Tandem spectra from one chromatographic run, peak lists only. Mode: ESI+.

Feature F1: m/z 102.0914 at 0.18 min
[
58.0656 ... 8
60.0452 ... 100
60.0812 ... 15
72.0800 ... 2
74.0958 ... 6
84.0778 ... 1
102.0884 ... 78
]

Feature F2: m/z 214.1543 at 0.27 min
[
70.0623 ... 5
77.0385 ... 3
84.0784 ... 3
85.0380 ... 23
102.0851 ... 3
112.9659 ... 4
113.0310 ... 44
113.9487 ... 12
127.0309 ... 2
127.0820 ... 42
154.9737 ... 6
155.0752 ... 43
172.0606 ... 2
172.1027 ... 9
172.1391 ... 4
172.9799 ... 13
179.0981 ... 8
196.1239 ... 4
197.0805 ... 11
197.1209 ... 100
197.1523 ... 7
198.0926 ... 3
]

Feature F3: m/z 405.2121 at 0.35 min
[
132.0769 ... 5
137.0454 ... 2
159.0269 ... 3
201.1105 ... 4
202.1155 ... 4
229.1439 ... 4
230.1464 ... 3
241.1436 ... 3
242.1467 ... 3
255.1591 ... 4
256.1628 ... 8
269.1353 ... 25
347.2068 ... 3
369.1904 ... 4
370.1938 ... 12
370.2330 ... 2
373.1467 ... 3
387.2024 ... 6
387.2327 ... 4
388.2054 ... 17
396.7631 ... 5
405.2115 ... 100
]

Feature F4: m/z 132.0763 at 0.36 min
[
69.0693 ... 1
72.0543 ... 1
86.0584 ... 1
86.0700 ... 1
86.0947 ... 10
87.0532 ... 3
87.0768 ... 1
90.0530 ... 46
114.0622 ... 3
115.0487 ... 2
132.0731 ... 100
]

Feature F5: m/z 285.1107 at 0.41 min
[
69.0717 ... 3
81.0752 ... 1
93.0715 ... 1
104.9941 ... 4
119.0817 ... 1
120.9671 ... 46
135.1192 ... 4
136.9400 ... 2
153.1267 ... 4
163.1083 ... 2
165.0129 ... 2
186.9947 ... 3
199.1324 ... 7
202.9688 ... 91
203.0452 ... 6
215.1180 ... 1
225.0338 ... 3
243.1136 ... 3
267.1536 ... 1
267.1927 ... 4
285.1090 ... 100
]

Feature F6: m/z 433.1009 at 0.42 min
[
136.9406 ... 11
138.9375 ... 7
176.8742 ... 3
186.9960 ... 2
234.9161 ... 10
236.9165 ... 12
236.9857 ... 1
253.0553 ... 1
268.9961 ... 2
269.0337 ... 2
269.0727 ... 1
332.8929 ... 4
334.8939 ... 15
335.1230 ... 96
351.0173 ... 2
351.0965 ... 100
373.0852 ... 1
415.3022 ... 5
433.0995 ... 83
]

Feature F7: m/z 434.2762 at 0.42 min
[
97.1024 ... 2
125.0597 ... 2
125.0961 ... 6
143.0687 ... 1
153.0909 ... 2
171.1001 ... 12
211.1318 ... 5
226.1143 ... 2
229.1428 ... 100
243.1573 ... 2
247.1526 ... 1
257.1753 ... 18
285.2009 ... 2
335.1248 ... 3
336.1276 ... 21
351.0974 ... 6
352.1002 ... 22
381.2250 ... 1
399.1386 ... 1
399.2358 ... 96
417.2512 ... 44
434.2736 ... 37
]

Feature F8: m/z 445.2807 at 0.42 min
[
125.0956 ... 3
136.9404 ... 4
166.9522 ... 7
171.1016 ... 13
234.9183 ... 5
239.1611 ... 3
249.0279 ... 3
257.1744 ... 41
263.0124 ... 3
263.0452 ... 4
265.0592 ... 12
346.9311 ... 9
347.1037 ... 8
347.1255 ... 2
347.1836 ... 6
362.9113 ... 3
362.9552 ... 4
363.1544 ... 35
392.2762 ... 5
410.2968 ... 4
427.2709 ... 100
428.2904 ... 8
]

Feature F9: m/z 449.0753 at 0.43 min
[
120.9655 ... 2
136.9410 ... 2
186.9962 ... 1
202.9680 ... 4
243.1596 ... 1
244.1621 ... 1
258.1761 ... 1
268.9963 ... 1
269.0323 ... 3
269.0764 ... 1
284.9724 ... 10
351.0970 ... 100
351.1624 ... 2
366.9719 ... 1
367.0490 ... 2
367.1087 ... 2
393.0864 ... 1
414.2568 ... 7
432.2195 ... 1
432.2647 ... 5
432.3069 ... 2
449.0736 ... 29
]

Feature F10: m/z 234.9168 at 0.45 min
[
136.9393 ... 100
152.9762 ... 1
179.1058 ... 4
217.1150 ... 1
218.1084 ... 2
234.9159 ... 27
]

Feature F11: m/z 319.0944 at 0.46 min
[
131.0853 ... 1
136.9409 ... 6
138.9382 ... 2
143.0921 ... 1
145.1042 ... 1
165.0920 ... 1
169.0979 ... 1
187.1117 ... 1
199.1096 ... 1
205.1251 ... 2
220.9429 ... 1
221.0336 ... 18
233.0798 ... 1
236.9177 ... 1
237.0858 ... 1
274.9135 ... 2
283.2027 ... 2
284.1978 ... 1
284.2239 ... 1
301.2177 ... 6
302.2036 ... 1
319.0948 ... 100
]

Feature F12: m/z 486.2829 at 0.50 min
[
55.0571 ... 1
83.0877 ... 2
89.0611 ... 1
100.1136 ... 26
105.0719 ... 2
121.0660 ... 1
133.0865 ... 1
145.1227 ... 1
189.1503 ... 1
203.1625 ... 1
267.1241 ... 1
387.1817 ... 7
387.3307 ... 1
433.3293 ... 1
451.3431 ... 2
469.3379 ... 5
484.7380 ... 1
486.2848 ... 100
]

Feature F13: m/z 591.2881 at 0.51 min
[
59.0621 ... 1
164.0395 ... 1
177.0919 ... 2
177.1102 ... 1
177.1371 ... 2
204.1223 ... 1
205.0800 ... 13
205.1289 ... 2
343.1610 ... 1
343.1791 ... 2
409.1614 ... 1
425.1206 ... 1
425.1447 ... 4
427.1384 ... 1
437.1957 ... 2
531.1179 ... 1
556.3492 ... 2
563.1314 ... 1
574.3924 ... 2
589.4001 ... 2
591.2918 ... 100
]

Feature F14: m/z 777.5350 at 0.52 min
[
89.0622 ... 1
133.0867 ... 2
159.1359 ... 1
177.1105 ... 1
203.1637 ... 2
279.1796 ... 1
363.1228 ... 1
363.2538 ... 2
391.1893 ... 3
391.2400 ... 3
409.1604 ... 1
415.2115 ... 4
416.2211 ... 4
425.1347 ... 5
427.1483 ... 2
433.2500 ... 1
437.1983 ... 11
438.1926 ... 6
439.1989 ... 3
453.1665 ... 20
454.1700 ... 2
777.5425 ... 100
]

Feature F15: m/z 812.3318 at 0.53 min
[
425.1366 ... 100
426.1404 ... 98
]

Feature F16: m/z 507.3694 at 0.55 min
[
89.0631 ... 6
101.0554 ... 3
101.0978 ... 3
133.0845 ... 8
147.1033 ... 2
159.1385 ... 6
203.1638 ... 5
205.1485 ... 3
377.2671 ... 2
409.1575 ... 5
425.1334 ... 42
447.2387 ... 4
454.3508 ... 3
471.3526 ... 3
472.2855 ... 3
472.3056 ... 5
472.3250 ... 2
489.3509 ... 5
489.3683 ... 2
490.3148 ... 2
498.8573 ... 18
507.3661 ... 100
]

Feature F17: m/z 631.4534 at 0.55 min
[
89.0612 ... 2
101.0961 ... 1
131.1116 ... 2
133.0873 ... 3
145.1259 ... 2
159.1373 ... 2
177.1138 ... 1
203.1634 ... 2
205.1429 ... 2
217.1022 ... 3
217.1264 ... 1
217.1474 ... 2
217.1956 ... 2
235.1567 ... 1
409.1606 ... 1
416.2389 ... 2
437.1912 ... 20
453.1690 ... 7
622.9290 ... 6
623.4326 ... 2
629.4310 ... 1
631.4474 ... 100
]

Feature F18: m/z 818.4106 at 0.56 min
[
105.0713 ... 2
119.0866 ... 11
135.0813 ... 3
267.1238 ... 2
281.1387 ... 6
295.1185 ... 2
387.1804 ... 27
397.2014 ... 2
404.2076 ... 16
415.2119 ... 100
432.2386 ... 45
818.4095 ... 24
]

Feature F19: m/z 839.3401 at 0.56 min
[
425.1360 ... 27
453.1665 ... 100
839.3380 ... 14
]

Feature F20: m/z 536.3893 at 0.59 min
[
89.0609 ... 4
133.0837 ... 3
145.1172 ... 3
147.1013 ... 3
177.1105 ... 4
184.0729 ... 4
189.1476 ... 4
244.1653 ... 3
281.0526 ... 3
289.1991 ... 3
415.2606 ... 5
453.1705 ... 3
454.1709 ... 56
501.3339 ... 46
501.3740 ... 4
518.3156 ... 7
519.1829 ... 11
519.3370 ... 12
519.3638 ... 3
527.8767 ... 23
528.3743 ... 9
536.3858 ... 100
]

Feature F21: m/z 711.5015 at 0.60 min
[
159.1393 ... 1
279.0934 ... 2
280.0945 ... 2
297.1660 ... 4
297.2017 ... 1
415.2012 ... 2
432.2403 ... 1
437.1928 ... 100
438.1930 ... 2
438.2115 ... 1
439.2072 ... 2
451.7159 ... 2
453.1678 ... 24
454.1783 ... 2
455.1661 ... 1
602.4076 ... 2
651.2973 ... 3
651.3441 ... 1
702.9821 ... 2
703.4926 ... 2
711.5018 ... 43
]

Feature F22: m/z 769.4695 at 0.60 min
[
119.0836 ... 2
281.1427 ... 1
354.2288 ... 1
355.1392 ... 1
355.1707 ... 1
355.2081 ... 3
355.2527 ... 1
383.2399 ... 2
409.1655 ... 1
415.2112 ... 6
416.2123 ... 6
425.1351 ... 1
432.2356 ... 3
433.2343 ... 2
433.2560 ... 1
437.1927 ... 15
438.1972 ... 1
453.1682 ... 13
454.1700 ... 11
455.1691 ... 25
709.3920 ... 1
769.4621 ... 100
]

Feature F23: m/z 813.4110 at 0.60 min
[
133.0860 ... 1
398.2557 ... 1
399.1625 ... 1
399.2149 ... 12
415.1955 ... 1
426.1443 ... 2
427.1234 ... 1
433.2545 ... 1
437.1942 ... 4
453.1663 ... 100
455.1658 ... 4
813.4059 ... 15
]

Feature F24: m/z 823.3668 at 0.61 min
[
409.1613 ... 25
437.1928 ... 100
453.1695 ... 1
823.3660 ... 26
]

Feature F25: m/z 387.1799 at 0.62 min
[
69.0362 ... 1
77.0403 ... 1
79.0550 ... 1
93.0707 ... 1
103.0547 ... 1
105.0710 ... 60
119.0500 ... 2
121.0663 ... 9
133.0666 ... 2
147.0672 ... 2
159.1179 ... 2
173.1304 ... 1
175.0158 ... 15
219.1366 ... 1
227.0480 ... 2
231.0790 ... 3
267.1208 ... 4
275.0699 ... 5
281.0995 ... 3
331.1291 ... 54
369.2039 ... 3
387.1839 ... 100
]

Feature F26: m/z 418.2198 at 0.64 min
[
107.0863 ... 3
115.0398 ... 2
115.0553 ... 2
117.0685 ... 3
118.0698 ... 2
119.0856 ... 43
120.0895 ... 43
121.0939 ... 10
122.0998 ... 2
133.0641 ... 3
135.0794 ... 6
136.0837 ... 3
137.0872 ... 2
201.1124 ... 5
253.1587 ... 2
269.1749 ... 2
287.1823 ... 7
383.2185 ... 4
400.2069 ... 3
401.2147 ... 62
401.2926 ... 3
418.2189 ... 100
]

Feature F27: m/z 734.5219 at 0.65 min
[
315.2155 ... 1
318.3018 ... 3
319.3021 ... 2
320.3060 ... 1
415.2112 ... 6
416.2189 ... 1
432.2383 ... 2
437.1904 ... 6
438.1971 ... 9
443.2573 ... 2
453.1656 ... 2
454.1697 ... 1
471.2921 ... 1
485.3127 ... 2
513.3385 ... 2
613.3538 ... 1
641.3865 ... 1
699.4282 ... 17
717.4382 ... 2
717.4908 ... 3
725.9966 ... 1
734.5148 ... 100
]

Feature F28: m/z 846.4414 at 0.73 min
[
119.0861 ... 12
135.0811 ... 5
281.1389 ... 11
295.1185 ... 3
397.2014 ... 3
415.2103 ... 100
432.2371 ... 34
846.4387 ... 13
]

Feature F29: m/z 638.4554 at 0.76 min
[
103.0757 ... 2
145.1232 ... 4
159.1380 ... 2
203.1636 ... 2
205.1497 ... 2
224.1762 ... 2
252.1778 ... 3
261.2069 ... 2
263.1838 ... 2
303.2272 ... 2
432.2285 ... 3
437.1892 ... 2
438.2220 ... 2
542.3685 ... 2
585.4111 ... 2
602.4345 ... 3
603.4312 ... 2
621.2990 ... 3
629.9330 ... 2
629.9472 ... 3
630.4295 ... 3
638.4556 ... 100
]

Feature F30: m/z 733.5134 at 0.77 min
[
145.1244 ... 2
159.1390 ... 2
318.3000 ... 9
319.1929 ... 2
319.2303 ... 7
319.3004 ... 6
409.2580 ... 1
416.2049 ... 3
433.2314 ... 1
435.8178 ... 2
437.1914 ... 100
438.1897 ... 5
439.2014 ... 3
453.1682 ... 2
453.3089 ... 1
528.3361 ... 1
616.1750 ... 3
698.4153 ... 2
698.4501 ... 2
716.4780 ... 2
716.5191 ... 3
733.5165 ... 92
]

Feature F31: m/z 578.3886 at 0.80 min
[
125.0959 ... 1
171.1015 ... 4
211.1321 ... 2
229.1427 ... 5
239.1628 ... 1
257.1757 ... 4
287.1860 ... 7
297.2093 ... 1
315.2160 ... 12
373.2876 ... 1
399.2411 ... 2
427.2720 ... 2
457.2901 ... 3
467.3007 ... 2
485.3076 ... 22
543.3535 ... 100
561.3644 ... 2
561.3886 ... 4
578.3904 ... 53
]

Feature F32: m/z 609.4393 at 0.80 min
[
89.0608 ... 2
133.0877 ... 2
145.1199 ... 2
147.1050 ... 2
159.1373 ... 3
189.1491 ... 1
194.1158 ... 1
203.1621 ... 2
231.1477 ... 1
316.2144 ... 1
317.2227 ... 1
323.2194 ... 1
343.2427 ... 2
437.1978 ... 2
514.3489 ... 2
515.3459 ... 2
516.3521 ... 4
573.3888 ... 3
574.3906 ... 35
592.4033 ... 2
600.9232 ... 9
609.4355 ... 100
]

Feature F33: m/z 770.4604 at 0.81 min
[
119.0866 ... 2
283.1699 ... 23
339.2326 ... 97
415.2100 ... 8
770.4617 ... 100
]

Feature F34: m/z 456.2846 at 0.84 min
[
59.0656 ... 15
88.1148 ... 34
119.0862 ... 7
135.1173 ... 4
156.1381 ... 8
217.1927 ... 5
223.1677 ... 8
251.2010 ... 10
273.2516 ... 5
289.2212 ... 4
303.2330 ... 14
321.2411 ... 12
357.3172 ... 6
361.3129 ... 4
367.3004 ... 6
375.3263 ... 19
385.3105 ... 38
393.3360 ... 7
403.3215 ... 78
421.3298 ... 92
439.3400 ... 100
447.8286 ... 4
]

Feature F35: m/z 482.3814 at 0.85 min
[
277.2183 ... 4
279.2297 ... 12
305.2449 ... 4
313.2527 ... 5
315.2308 ... 7
323.2248 ... 3
329.2512 ... 4
331.2594 ... 5
345.2773 ... 3
369.3130 ... 3
383.3274 ... 8
387.3231 ... 11
393.3167 ... 8
401.3411 ... 24
405.3398 ... 8
411.3267 ... 38
419.3553 ... 9
422.2189 ... 9
429.3366 ... 90
447.3473 ... 93
465.3544 ... 100
482.3781 ... 50
]

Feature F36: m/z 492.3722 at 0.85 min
[
133.0892 ... 12
145.1216 ... 11
147.1007 ... 11
159.1381 ... 15
184.0729 ... 24
203.1641 ... 11
251.0487 ... 9
307.1143 ... 31
363.1755 ... 49
419.2326 ... 31
428.3643 ... 9
438.3392 ... 10
456.3568 ... 26
457.2742 ... 10
474.3137 ... 10
474.3668 ... 22
475.2030 ... 25
475.2599 ... 11
475.2990 ... 77
475.3719 ... 12
483.8478 ... 100
484.3347 ... 14
]

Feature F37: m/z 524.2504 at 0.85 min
[
165.0320 ... 1
175.0162 ... 1
275.0661 ... 1
321.0296 ... 1
331.1330 ... 11
339.0408 ... 2
377.0955 ... 5
387.1919 ... 7
395.1019 ... 18
433.1542 ... 6
451.1645 ... 100
489.3529 ... 1
507.2289 ... 8
507.3652 ... 1
524.2567 ... 19
]

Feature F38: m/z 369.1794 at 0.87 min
[
55.0576 ... 2
83.0526 ... 13
129.0706 ... 3
133.0656 ... 9
145.1024 ... 7
147.1194 ... 2
158.0736 ... 4
159.1183 ... 3
173.0969 ... 18
175.0166 ... 11
185.0029 ... 1
197.1277 ... 2
201.1265 ... 1
219.1050 ... 5
227.0479 ... 3
257.0567 ... 13
274.2281 ... 2
313.1214 ... 100
351.2422 ... 2
352.1480 ... 1
352.2762 ... 2
369.1849 ... 65
]

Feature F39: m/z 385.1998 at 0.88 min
[
59.0639 ... 2
79.0572 ... 1
105.0739 ... 3
119.0877 ... 3
130.0527 ... 2
133.0659 ... 100
151.0757 ... 3
156.0948 ... 2
171.1133 ... 2
235.1370 ... 3
243.1260 ... 2
251.1285 ... 37
284.1801 ... 2
284.2229 ... 2
303.1422 ... 2
325.1927 ... 4
332.2612 ... 1
339.2038 ... 4
350.2762 ... 4
367.1948 ... 2
368.2671 ... 1
385.1998 ... 11
]

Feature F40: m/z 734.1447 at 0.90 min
[
159.1394 ... 2
397.2024 ... 1
437.1940 ... 4
438.1960 ... 7
498.1418 ... 2
498.1569 ... 1
521.1443 ... 14
535.1515 ... 1
550.1730 ... 1
557.1531 ... 1
579.1467 ... 3
594.1700 ... 20
612.1695 ... 1
614.1788 ... 1
616.1754 ... 62
617.1771 ... 2
638.1574 ... 100
656.1674 ... 10
674.2276 ... 11
717.5214 ... 1
725.4990 ... 2
734.1433 ... 47
]

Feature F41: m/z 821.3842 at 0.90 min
[
361.1750 ... 2
407.1835 ... 100
437.1936 ... 99
439.2010 ... 1
453.1694 ... 3
479.2375 ... 2
621.1987 ... 1
804.5701 ... 3
821.3844 ... 46
]

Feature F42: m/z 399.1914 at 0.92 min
[
83.0513 ... 4
119.0856 ... 17
120.0885 ... 2
175.0150 ... 5
199.0735 ... 6
227.0484 ... 12
235.1583 ... 2
239.1332 ... 7
257.0659 ... 2
279.1279 ... 2
283.1118 ... 7
287.0682 ... 22
298.1668 ... 10
299.1623 ... 11
321.2111 ... 3
338.9612 ... 4
339.1575 ... 4
339.2248 ... 2
343.1317 ... 98
364.2846 ... 2
381.3103 ... 2
399.1943 ... 100
]

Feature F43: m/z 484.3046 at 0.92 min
[
59.0528 ... 4
88.1136 ... 23
100.1119 ... 9
159.1378 ... 4
173.1525 ... 5
217.1784 ... 4
251.1279 ... 3
317.2484 ... 4
319.2612 ... 4
331.2620 ... 7
333.2701 ... 3
349.2738 ... 5
367.2900 ... 4
389.3433 ... 12
395.3299 ... 6
403.3565 ... 49
413.3416 ... 44
421.3675 ... 8
431.3509 ... 86
449.3591 ... 72
467.3685 ... 95
484.3028 ... 100
]

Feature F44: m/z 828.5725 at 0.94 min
[
119.0857 ... 5
177.1074 ... 2
263.1265 ... 8
372.3098 ... 8
396.3111 ... 2
397.1992 ... 34
414.2282 ... 32
414.2729 ... 1
414.3246 ... 1
415.2081 ... 16
432.2333 ... 13
437.1883 ... 2
438.1941 ... 4
473.1243 ... 2
516.3740 ... 2
528.3248 ... 1
529.2092 ... 3
530.2064 ... 1
616.1732 ... 5
617.1489 ... 2
820.0765 ... 2
828.5727 ... 100
]

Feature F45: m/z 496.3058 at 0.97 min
[
83.0854 ... 2
100.1132 ... 18
119.0838 ... 2
184.0734 ... 1
197.1876 ... 1
263.1288 ... 12
283.1760 ... 5
397.2009 ... 13
404.2563 ... 2
415.3611 ... 4
437.2036 ... 1
443.3025 ... 1
443.3450 ... 6
443.3806 ... 1
460.3757 ... 1
461.3327 ... 3
461.3607 ... 4
478.3333 ... 1
478.3934 ... 3
479.3269 ... 4
479.3640 ... 3
496.3026 ... 100
]

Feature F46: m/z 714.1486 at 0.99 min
[
251.1279 ... 2
537.1085 ... 2
568.1356 ... 1
592.1518 ... 2
610.1409 ... 13
615.1846 ... 2
616.1680 ... 3
617.1901 ... 1
654.1267 ... 100
672.1324 ... 15
714.1456 ... 73
]

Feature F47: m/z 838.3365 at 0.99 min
[
521.1378 ... 6
550.1719 ... 1
594.1690 ... 13
616.1811 ... 1
617.1753 ... 1
637.1530 ... 1
638.1563 ... 100
656.1685 ... 10
838.3323 ... 90
]

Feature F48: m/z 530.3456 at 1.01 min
[
74.0984 ... 7
88.1134 ... 6
119.0874 ... 3
184.0713 ... 3
257.1730 ... 4
263.2417 ... 3
281.2480 ... 14
317.2752 ... 4
409.2626 ... 3
411.2155 ... 3
427.2692 ... 4
441.3749 ... 6
459.3715 ... 5
473.1379 ... 4
474.1500 ... 4
477.3893 ... 11
495.3285 ... 3
495.4040 ... 11
513.2899 ... 4
513.3392 ... 5
513.4106 ... 16
530.3492 ... 100
]

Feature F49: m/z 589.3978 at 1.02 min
[
229.1429 ... 5
257.1747 ... 6
291.1897 ... 4
297.2044 ... 6
298.2042 ... 4
311.2584 ... 4
315.2152 ... 15
316.2259 ... 4
343.2421 ... 6
344.2509 ... 4
427.2727 ... 7
468.3075 ... 10
485.2964 ... 6
485.3159 ... 8
513.3308 ... 19
529.3156 ... 23
554.3748 ... 14
557.3781 ... 51
571.3804 ... 100
572.3752 ... 10
572.3987 ... 13
589.4028 ... 93
]

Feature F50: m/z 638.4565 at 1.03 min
[
59.0517 ... 2
103.0767 ... 2
133.0851 ... 3
147.0994 ... 1
159.1362 ... 3
163.0723 ... 2
191.1184 ... 2
217.1824 ... 2
313.1419 ... 3
337.2248 ... 2
343.1502 ... 6
360.1803 ... 6
469.3033 ... 2
521.1473 ... 2
578.3617 ... 3
585.4097 ... 3
603.4143 ... 2
603.4483 ... 4
621.3334 ... 2
621.4452 ... 3
629.9435 ... 10
638.4557 ... 100
]

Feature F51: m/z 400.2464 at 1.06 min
[
88.0768 ... 11
88.1135 ... 100
105.0692 ... 2
119.0867 ... 5
133.0652 ... 31
157.1006 ... 3
159.1156 ... 7
169.0993 ... 3
187.1115 ... 13
199.0685 ... 2
233.1168 ... 32
239.1305 ... 2
249.1138 ... 3
299.1598 ... 2
300.1650 ... 5
333.2469 ... 2
337.1812 ... 11
351.2542 ... 2
383.1861 ... 11
383.2469 ... 2
383.2749 ... 2
400.2509 ... 39
]

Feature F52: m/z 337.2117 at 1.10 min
[
59.0627 ... 81
105.0775 ... 1
107.0887 ... 1
119.0829 ... 1
129.0669 ... 1
131.0864 ... 1
133.0638 ... 11
144.0913 ... 1
159.0821 ... 1
159.1143 ... 4
169.0994 ... 1
187.1095 ... 4
196.1349 ... 1
210.1215 ... 1
253.1186 ... 2
254.1560 ... 1
277.2241 ... 2
278.1441 ... 2
281.1618 ... 2
295.1371 ... 1
319.2634 ... 3
337.2141 ... 100
]

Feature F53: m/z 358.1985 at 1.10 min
[
88.1147 ... 5
91.0567 ... 6
133.0659 ... 4
149.0218 ... 5
173.1325 ... 15
191.1383 ... 7
229.0416 ... 10
256.9648 ... 35
281.2189 ... 5
297.9848 ... 5
309.2088 ... 12
309.2356 ... 5
313.1453 ... 9
323.2057 ... 5
323.2584 ... 11
340.1736 ... 4
341.0900 ... 100
341.1750 ... 8
341.2167 ... 7
341.2378 ... 3
341.2669 ... 9
358.2004 ... 51
]

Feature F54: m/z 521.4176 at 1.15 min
[
86.0979 ... 2
124.9997 ... 3
184.0732 ... 100
185.0765 ... 26
301.1416 ... 1
345.2847 ... 1
347.2974 ... 3
379.1595 ... 2
389.3246 ... 1
391.3542 ... 3
461.1650 ... 2
467.3799 ... 2
485.3942 ... 2
503.3316 ... 9
503.4070 ... 8
504.2178 ... 1
504.2399 ... 1
519.6912 ... 1
521.4155 ... 29
]

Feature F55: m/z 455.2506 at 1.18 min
[
59.0634 ... 53
119.0868 ... 12
147.1012 ... 2
159.1405 ... 4
161.1286 ... 3
191.1341 ... 3
224.1750 ... 3
291.1576 ... 2
301.1469 ... 3
319.2578 ... 5
373.3459 ... 4
377.3386 ... 3
384.3361 ... 4
391.3615 ... 6
395.3474 ... 10
401.3466 ... 17
419.3405 ... 7
437.3599 ... 3
438.3498 ... 3
446.8183 ... 3
446.8407 ... 13
455.2547 ... 100
]

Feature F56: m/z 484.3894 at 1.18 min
[
88.0768 ... 3
88.1133 ... 12
237.1864 ... 5
263.2347 ... 4
279.2348 ... 6
315.2693 ... 3
319.2638 ... 5
327.2037 ... 3
331.2639 ... 5
347.2987 ... 4
355.2477 ... 3
385.3466 ... 6
389.3439 ... 11
395.3311 ... 6
403.3578 ... 27
407.3578 ... 4
413.3399 ... 36
421.3654 ... 20
431.3498 ... 60
449.3634 ... 64
467.3714 ... 100
484.3892 ... 65
]

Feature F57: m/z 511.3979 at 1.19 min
[
133.1003 ... 5
318.2516 ... 6
339.2932 ... 8
360.3033 ... 6
366.2637 ... 7
415.3481 ... 5
416.3700 ... 9
421.3444 ... 5
422.3418 ... 9
430.3807 ... 12
439.3574 ... 5
440.3497 ... 6
440.3608 ... 24
458.3725 ... 49
475.3698 ... 6
476.3850 ... 100
493.3074 ... 6
493.3218 ... 7
493.3803 ... 10
493.3980 ... 9
494.3939 ... 72
511.3979 ... 71
]

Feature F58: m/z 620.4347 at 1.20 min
[
171.1007 ... 2
185.1172 ... 2
229.1411 ... 2
243.1594 ... 1
257.1731 ... 3
271.1915 ... 3
315.2166 ... 6
329.2316 ... 6
343.2483 ... 3
357.2659 ... 3
413.2534 ... 2
441.2876 ... 4
499.3284 ... 16
527.3565 ... 14
540.4428 ... 1
558.2828 ... 1
585.3995 ... 100
603.4125 ... 8
620.4360 ... 45
]

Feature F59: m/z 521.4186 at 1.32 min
[
86.0976 ... 3
104.1078 ... 16
105.1109 ... 4
125.0000 ... 5
166.0626 ... 1
184.0733 ... 100
185.0765 ... 32
258.1104 ... 2
338.2766 ... 3
391.3554 ... 2
444.2613 ... 2
485.3990 ... 1
503.3326 ... 39
503.4043 ... 4
519.6791 ... 2
]

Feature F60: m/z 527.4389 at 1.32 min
[
59.0635 ... 20
62.0626 ... 2
119.0862 ... 1
121.1003 ... 2
131.0835 ... 2
132.0867 ... 2
170.1121 ... 2
198.0568 ... 2
228.2002 ... 2
312.2407 ... 4
338.2731 ... 5
355.2871 ... 8
385.2796 ... 11
386.2759 ... 100
466.2438 ... 2
467.2699 ... 3
468.2797 ... 8
484.2366 ... 2
509.2886 ... 34
510.3554 ... 2
510.3766 ... 2
527.4399 ... 75
]

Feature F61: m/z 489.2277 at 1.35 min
[
59.0641 ... 19
105.0726 ... 4
119.0871 ... 10
120.0909 ... 5
135.0833 ... 4
211.1344 ... 2
250.1176 ... 2
258.1799 ... 3
281.1402 ... 2
303.2263 ... 3
323.2562 ... 2
392.3471 ... 12
409.3728 ... 5
416.2158 ... 20
418.3719 ... 8
436.3834 ... 7
454.3967 ... 3
471.2898 ... 4
471.3504 ... 3
472.2966 ... 100
472.3971 ... 19
489.2264 ... 72
]

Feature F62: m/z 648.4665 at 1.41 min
[
171.1011 ... 2
185.1179 ... 2
239.1640 ... 1
253.1800 ... 1
257.1747 ... 5
271.1908 ... 6
315.2143 ... 1
343.2470 ... 13
357.2633 ... 13
441.2839 ... 6
485.2041 ... 1
527.3575 ... 49
555.3860 ... 1
566.3231 ... 2
613.4283 ... 100
618.1872 ... 1
631.1910 ... 3
631.4404 ... 29
648.4649 ... 67
]

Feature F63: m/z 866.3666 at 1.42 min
[
498.1491 ... 1
521.1395 ... 6
594.1671 ... 14
638.1586 ... 93
656.1667 ... 10
866.3666 ... 100
]

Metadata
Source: Homo sapiens
Study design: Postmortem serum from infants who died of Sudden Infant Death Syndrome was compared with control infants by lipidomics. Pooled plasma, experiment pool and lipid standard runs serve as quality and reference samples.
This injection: method: positive mode; material: postmortem serum; clinical group: Sudden Infant Death Syndrome
Title: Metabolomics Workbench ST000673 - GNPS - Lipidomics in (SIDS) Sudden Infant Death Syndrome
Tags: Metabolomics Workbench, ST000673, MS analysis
